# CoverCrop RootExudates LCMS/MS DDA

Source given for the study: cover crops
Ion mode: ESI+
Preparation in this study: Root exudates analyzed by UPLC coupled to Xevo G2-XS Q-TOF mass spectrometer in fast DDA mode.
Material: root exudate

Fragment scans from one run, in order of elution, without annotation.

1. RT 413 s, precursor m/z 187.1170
mz = { 105.069,105.077,115.053,115.061,117.067,128.063,129.072,130.076,131.086,133.100,141.072,142.078,143.085,145.100,157.102,158.101,158.110,172.124 };
relInt = { 62,41,39,73,82,96,96,56,60,53,159,236,151,197,999,86,76,354 };

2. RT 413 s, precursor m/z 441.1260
mz = { 142.087,149.024,170.025,207.060,207.071,337.020,337.033,368.124,396.117,396.144,400.225,401.157,411.148,423.285,424.129,424.172,424.196,426.159 };
relInt = { 203,456,294,230,230,308,294,201,999,319,192,218,203,237,181,196,196,309 };

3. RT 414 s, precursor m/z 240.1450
mz = { 170.097,171.103,171.116,182.096,184.113,185.119,196.114,197.122,198.128,210.129,211.135,224.144,225.152,238.162 };
relInt = { 701,264,41,146,290,73,305,99,65,999,196,125,360,60 };

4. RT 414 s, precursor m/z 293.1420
mz = { 77.045,91.060,93.076,105.067,109.100,111.039,130.076,148.114,151.111,163.076,175.119,191.088,194.120,204.086,229.086,252.076,276.233,279.200 };
relInt = { 353,327,577,336,508,379,999,344,577,344,508,301,396,388,577,294,344,362 };

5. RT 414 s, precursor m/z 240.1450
mz = { 170.097,171.103,172.112,182.096,182.110,184.112,184.121,185.123,196.114,197.118,198.130,210.127,211.133,224.145,225.152,226.155,238.163 };
relInt = { 999,355,40,157,39,235,77,78,244,127,99,585,148,108,402,39,109 };

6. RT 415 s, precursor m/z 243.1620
mz = { 144.085,148.121,171.105,172.108,184.108,185.115,186.123,198.123,198.136,199.134,199.146,200.140,201.149,213.151,214.145,214.157,216.073,216.087 };
relInt = { 93,84,56,258,54,163,551,103,169,999,195,508,131,163,64,327,65,106 };

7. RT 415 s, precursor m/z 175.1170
mz = { 70.064,77.040,79.062,91.054,95.085,104.055,105.068,115.052,115.058,117.073,119.084,119.091,131.084,133.101,134.103,145.098,145.115,158.116 };
relInt = { 179,230,253,840,202,173,999,311,153,193,935,300,564,979,170,503,209,222 };

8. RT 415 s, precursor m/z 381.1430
mz = { 84.086,95.049,95.056,107.052,135.081,136.084,155.112,167.109,173.140,218.111,265.141,270.183,284.086,308.101,319.113,321.692,349.158,350.165 };
relInt = { 56,33,57,274,999,65,32,40,38,31,45,40,31,29,31,31,36,35 };

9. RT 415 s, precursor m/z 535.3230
mz = { 74.021,95.091,160.072,160.082,160.090,166.112,183.814,267.115,295.166,320.137,332.271,353.251,372.063,420.740,435.216,493.222,517.254,522.842 };
relInt = { 530,626,999,768,638,554,578,542,554,566,614,542,590,638,806,650,638,650 };

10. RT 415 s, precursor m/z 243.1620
mz = { 144.081,171.098,172.108,172.121,185.120,186.126,198.128,198.136,199.129,199.139,200.127,200.142,201.139,213.151,214.157,227.169,228.177,228.190 };
relInt = { 70,76,262,77,370,999,173,117,952,686,131,851,125,89,506,85,161,74 };

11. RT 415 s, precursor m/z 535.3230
mz = { 87.048,89.062,121.035,130.063,130.075,137.101,184.076,207.062,242.252,306.117,310.241,337.026,361.099,418.674,421.192,462.265,488.758,518.383 };
relInt = { 474,414,444,384,384,484,676,384,535,696,484,999,903,474,424,434,403,393 };

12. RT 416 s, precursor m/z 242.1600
mz = { 170.099,171.105,172.109,184.113,184.120,185.120,186.124,198.127,199.136,200.139,212.143,213.151,226.162,227.167 };
relInt = { 39,133,35,51,22,855,108,999,713,87,29,128,91,77 };

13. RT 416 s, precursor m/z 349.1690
mz = { 120.088,125.104,136.089,143.072,145.107,158.965,160.070,171.117,204.985,261.081,261.193,267.125,290.108,305.171,318.114,331.190,332.257,349.165 };
relInt = { 244,287,287,228,417,255,347,276,244,228,291,544,222,260,260,314,276,999 };

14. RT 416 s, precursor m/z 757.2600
mz = { 160.079,327.143,328.148,428.303,433.177,453.111,453.129,454.107,454.127,520.918,565.259,578.216,605.396,640.001,675.224,740.253,740.285,749.082 };
relInt = { 141,999,402,52,44,818,514,85,192,61,44,57,51,60,52,45,55,61 };

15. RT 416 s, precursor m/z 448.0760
mz = { 149.024,152.058,152.066,189.052,207.067,208.068,265.098,265.108,297.035,297.046,344.174,344.189,355.084,355.105,356.086,413.128,417.199,417.212 };
relInt = { 432,148,41,43,999,71,54,89,92,93,105,101,517,59,48,122,54,55 };

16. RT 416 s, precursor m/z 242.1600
mz = { 170.096,171.105,184.110,184.120,185.120,186.122,186.132,198.128,199.135,200.138,212.146,213.144,213.153,224.148,226.159,227.168 };
relInt = { 24,99,41,30,999,90,54,862,632,64,41,22,58,21,85,108 };

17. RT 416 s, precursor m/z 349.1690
mz = { 117.059,130.067,142.066,145.062,149.025,160.075,168.080,172.077,180.075,193.091,203.154,204.978,217.095,261.179,267.127,288.083,290.177,349.167 };
relInt = { 303,272,329,421,285,233,263,531,263,356,312,230,395,294,999,338,215,318 };

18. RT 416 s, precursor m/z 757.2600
mz = { 207.080,208.083,224.112,244.124,327.141,328.155,371.173,453.118,454.112,454.140,506.372,597.210,623.168,638.657,700.334,711.246,739.265,757.257 };
relInt = { 63,108,63,114,853,73,95,999,173,145,81,69,81,126,81,63,64,120 };

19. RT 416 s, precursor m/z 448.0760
mz = { 149.026,152.057,207.067,208.072,227.120,265.105,297.040,301.153,302.136,344.177,345.179,355.077,355.089,356.088,402.188,413.120,413.138,417.203 };
relInt = { 778,63,999,79,135,164,219,214,115,387,111,291,117,73,112,128,65,157 };

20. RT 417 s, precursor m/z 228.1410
mz = { 116.062,169.114,170.098,171.105,171.111,184.115,185.120,185.132,186.131,196.127,198.131,199.131,199.142,200.152,201.064,212.139,212.149,213.155 };
relInt = { 99,164,317,109,230,127,999,277,242,223,546,373,214,136,151,356,284,202 };

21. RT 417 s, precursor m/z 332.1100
mz = { 255.093,256.103,257.111,258.115,272.097,273.101,274.113,274.129,275.119,275.159,287.119,288.112,288.123,289.133,291.161,300.089,315.109,315.121 };
relInt = { 113,429,208,89,733,324,190,73,161,70,999,101,290,85,75,138,130,80 };

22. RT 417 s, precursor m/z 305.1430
mz = { 81.078,118.066,130.068,131.063,131.088,146.062,157.074,195.107,199.106,216.099,234.214,243.097,247.125,247.140,248.146,259.084,264.166,299.012 };
relInt = { 175,151,314,154,172,169,292,234,218,188,166,999,871,327,286,177,188,144 };

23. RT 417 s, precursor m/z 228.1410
mz = { 107.090,167.076,170.091,170.099,171.104,171.113,184.115,185.120,185.134,188.056,198.132,198.143,199.135,199.141,202.094,212.139,213.061,213.152 };
relInt = { 146,174,138,360,709,246,328,749,248,134,999,360,734,287,136,192,131,609 };

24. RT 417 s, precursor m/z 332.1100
mz = { 190.070,204.980,256.098,257.099,257.111,272.095,272.106,273.103,274.112,275.128,275.156,287.122,288.128,289.123,289.138,300.083,300.096,315.124 };
relInt = { 119,116,197,83,77,404,148,327,258,130,78,999,255,81,134,85,120,169 };

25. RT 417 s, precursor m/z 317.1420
mz = { 70.067,103.055,129.053,130.066,158.059,159.069,160.082,161.093,172.075,174.138,177.133,186.055,256.098,256.265,256.277,259.131,277.117,300.272 };
relInt = { 88,80,82,673,135,153,609,99,80,112,128,167,91,999,209,119,105,126 };

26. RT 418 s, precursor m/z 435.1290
mz = { 102.091,105.079,114.096,118.065,130.066,204.186,227.180,257.114,258.103,258.116,259.125,272.090,305.122,315.242,319.190,376.184,417.136,418.238 };
relInt = { 116,121,107,144,415,116,107,228,222,999,270,119,105,146,123,119,105,160 };

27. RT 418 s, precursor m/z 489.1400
mz = { 129.079,160.072,185.139,209.169,281.099,282.112,282.126,282.211,290.144,292.239,294.045,330.094,330.178,359.105,390.197,412.761,459.162,472.367 };
relInt = { 441,489,379,348,488,999,364,372,333,480,550,325,604,689,480,550,436,735 };

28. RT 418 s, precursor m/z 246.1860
mz = { 77.042,81.069,91.058,103.051,133.097,135.100,137.104,148.108,149.121,156.097,183.100,198.098,202.157,218.081,218.099,219.101,230.101,231.109 };
relInt = { 539,492,428,452,864,642,595,848,547,492,587,634,666,841,999,721,492,983 };

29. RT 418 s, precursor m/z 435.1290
mz = { 130.071,135.082,143.080,160.074,196.102,234.134,253.110,257.109,258.117,259.117,260.143,298.216,356.200,359.248,373.241,400.291,401.277,417.204 };
relInt = { 163,128,140,142,112,112,135,505,999,319,121,107,110,135,133,110,197,135 };

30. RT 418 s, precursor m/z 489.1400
mz = { 89.063,98.065,153.094,160.086,263.126,264.087,305.174,310.222,351.154,362.173,371.805,378.157,398.311,415.161,428.126,429.198,454.381,460.258 };
relInt = { 621,658,901,487,500,743,670,695,475,524,585,609,536,707,536,987,999,792 };
